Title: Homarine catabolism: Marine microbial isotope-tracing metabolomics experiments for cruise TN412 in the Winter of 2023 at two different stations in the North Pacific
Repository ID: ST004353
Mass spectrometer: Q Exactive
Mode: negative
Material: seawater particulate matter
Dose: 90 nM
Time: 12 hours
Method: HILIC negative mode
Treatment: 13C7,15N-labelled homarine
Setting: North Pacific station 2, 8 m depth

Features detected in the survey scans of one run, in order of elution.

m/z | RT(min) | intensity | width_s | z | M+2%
328.169 | 10.12 | 4.8e4 | 16 | - | -
211.912 | 10.12 | 4.7e4 | 26 | - | -
137.891 | 10.12 | 4.4e4 | 28 | - | -
170.833 | 10.13 | 2.9e5 | 17 | - | -
74.961 | 10.13 | 1.1e5 | 45 | - | -
180.066 | 10.13 | 5.3e4 | 15 | - | -
176.825 | 10.13 | 4.3e4 | 11 | - | -
136.891 | 10.15 | 3.1e5 | 38 | - | -
165.019 | 10.15 | 5.5e4 | 23 | - | -
127.075 | 10.15 | 4.8e4 | 11 | - | -
174.828 | 10.16 | 6.8e4 | 15 | - | -
184.927 | 10.16 | 6.4e4 | 19 | - | -
79.956 | 10.18 | 5.7e4 | 21 | - | -
217.030 | 10.18 | 5.5e4 | 14 | - | -
132.953 | 10.18 | 4.1e4 | 6 | - | -
215.033 | 10.19 | 1.7e5 | 10 | - | -
90.009 | 10.19 | 1.6e5 | 8 | - | -
135.894 | 10.19 | 1.0e5 | 28 | - | -
130.956 | 10.19 | 6.3e4 | 13 | - | -
191.093 | 10.19 | 4.5e4 | 15 | - | -
324.009 | 10.19 | 4.5e4 | 8 | - | -
61.002 | 10.21 | 1.0e5 | 12 | - | -
212.960 | 10.21 | 8.1e4 | 15 | - | -
298.100 | 10.21 | 4.2e4 | 10 | - | -
187.097 | 10.23 | 1.5e5 | 10 | - | -
182.929 | 10.23 | 1.5e5 | 15 | 1 | -
128.900 | 10.23 | 4.7e4 | 5 | - | -
242.104 | 10.23 | 4.4e4 | 20 | - | -
210.931 | 10.24 | 2.0e5 | 21 | - | -
156.997 | 10.24 | 1.5e5 | 16 | - | -
159.905 | 10.24 | 1.5e5 | 17 | - | -
150.055 | 10.24 | 8.9e4 | 12 | - | -
312.909 | 10.24 | 8.1e4 | 23 | - | -
209.934 | 10.24 | 5.5e4 | 21 | - | -
288.909 | 10.24 | 5.3e4 | 9 | - | -
216.089 | 10.24 | 4.7e4 | 12 | - | -
326.007 | 10.24 | 4.2e4 | 9 | - | -
138.874 | 10.26 | 2.7e5 | 25 | - | -
330.919 | 10.26 | 1.2e5 | 22 | - | -
174.839 | 10.26 | 8.6e4 | 7 | - | -
